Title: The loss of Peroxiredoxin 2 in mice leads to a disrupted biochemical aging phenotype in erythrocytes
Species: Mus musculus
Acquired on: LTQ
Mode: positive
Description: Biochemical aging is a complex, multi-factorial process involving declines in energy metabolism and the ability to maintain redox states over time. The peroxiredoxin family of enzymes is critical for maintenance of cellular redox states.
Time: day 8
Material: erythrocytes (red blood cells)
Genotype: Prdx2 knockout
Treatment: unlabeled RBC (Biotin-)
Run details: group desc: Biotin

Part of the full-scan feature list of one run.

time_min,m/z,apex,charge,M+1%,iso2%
1.09,192.1,3.7e4,-,-,-
1.09,563.8,3.1e4,1,45,-
1.09,275.9,2.3e4,-,-,-
1.09,193.1,1.3e4,-,-,-
1.10,221.9,3.1e4,-,-,-
1.10,158.2,2.0e4,-,-,-
1.10,337.4,1.5e4,-,-,-
1.10,386.0,1.4e4,1,25,-
1.10,208.1,1.3e4,-,-,-
1.10,447.5,1.3e4,-,-,-
1.10,318.0,1.1e4,-,-,-
1.11,124.1,3.1e4,-,-,-
1.11,226.2,1.9e4,-,-,-
1.11,490.8,1.7e4,-,-,-
1.11,370.3,1.7e4,-,-,-
1.11,279.9,3.9e4,1,25,-
1.11,247.1,2.7e4,-,-,-
1.11,108.1,2.7e4,-,-,-
1.12,321.9,2.5e4,-,-,-
1.13,213.0,7.0e4,-,-,-
1.13,546.8,4.8e4,-,-,-
1.13,212.3,4.4e4,-,-,-
1.13,191.0,3.1e4,-,-,-
1.13,372.1,1.8e4,-,-,-
1.13,295.0,1.7e4,1,29,-
1.13,333.2,1.6e4,-,-,-
1.13,401.4,1.1e4,-,-,-
1.13,302.8,4.2e4,-,-,-
1.13,175.1,2.4e4,-,-,-
1.13,323.0,1.4e4,-,-,-
1.14,301.1,2.8e4,-,-,-
1.14,259.0,1.7e4,-,-,-
1.14,242.1,1.2e4,-,-,-
1.14,365.2,1.1e4,-,-,-
1.15,229.2,7.8e4,-,-,-
1.15,392.2,1.2e4,-,-,-
1.16,921.0,5.7e4,-,-,-
1.16,247.1,2.4e4,-,-,-
1.16,251.1,7.8e4,1,20,-
1.16,290.1,2.3e4,-,-,-
1.16,843.6,1.2e4,-,-,-
1.17,656.0,2.9e4,1,17,-
1.17,292.2,2.9e4,-,-,-
1.17,113.2,2.4e4,-,-,-
1.18,443.7,9.1e4,1,17,-
1.18,259.0,2.6e4,-,-,-
1.18,166.1,4.2e4,-,-,-
1.18,183.0,3.4e4,-,-,-
1.18,112.1,2.0e4,-,-,-
1.18,412.1,1.6e4,-,-,-
1.18,289.1,1.1e4,-,-,-
1.20,126.1,2.5e4,-,-,-
1.20,128.2,1.5e4,-,-,-
1.20,111.1,1.2e4,-,-,-
1.20,330.1,1.5e4,-,-,-
1.20,233.2,1.4e4,-,-,-
1.21,364.1,3.1e4,-,-,-
1.21,223.9,2.9e4,-,-,-
1.21,744.0,1.5e4,1,40,-
1.22,197.0,2.6e4,-,-,-
1.22,215.0,2.3e4,-,-,-
1.22,178.0,2.2e4,-,-,-
1.22,216.0,1.2e4,-,-,-
1.23,273.1,1.2e4,-,-,-
1.23,349.0,4.9e4,1,17,15
1.24,332.6,8.1e4,1,5,-
1.24,333.2,2.3e4,-,-,-
1.25,404.1,6.9e4,1,17,-
1.25,383.1,3.9e4,1,31,15
1.25,199.0,3.8e4,-,-,-
1.25,193.0,3.0e4,-,-,-
1.25,247.1,1.7e4,-,-,-
1.26,246.1,1.3e4,-,-,-
1.26,354.1,1.3e4,-,-,-
1.27,323.4,1.8e4,-,-,-
1.27,344.1,3.4e4,1,26,-
1.27,242.2,1.9e4,-,-,-
1.27,231.1,1.2e4,-,-,-
1.28,121.1,3.8e4,-,-,-
1.28,291.1,2.1e4,-,-,-
1.28,160.1,2.0e4,-,-,-
1.28,313.0,1.6e4,-,-,-
1.29,227.1,1.1e4,-,-,-
1.29,241.2,7.3e4,-,-,-
1.29,276.1,3.5e4,1,18,-
1.29,205.1,3.2e4,-,-,-
1.30,138.3,6.8e4,-,-,-
1.30,145.1,4.3e4,-,-,-
1.30,235.0,2.9e4,-,-,-
1.30,278.4,2.6e4,-,-,-
1.30,213.0,2.5e4,-,-,-
1.30,360.2,2.2e4,1,19,-
1.30,194.1,1.9e4,-,-,-
1.30,206.1,1.6e4,-,-,-
1.30,297.1,1.2e4,-,-,-
1.30,290.0,1.1e4,-,-,-
1.31,470.1,5.9e4,1,18,6
1.31,556.1,2.6e4,-,-,-
1.31,279.9,1.9e4,-,-,-
1.31,236.0,1.6e4,-,-,-
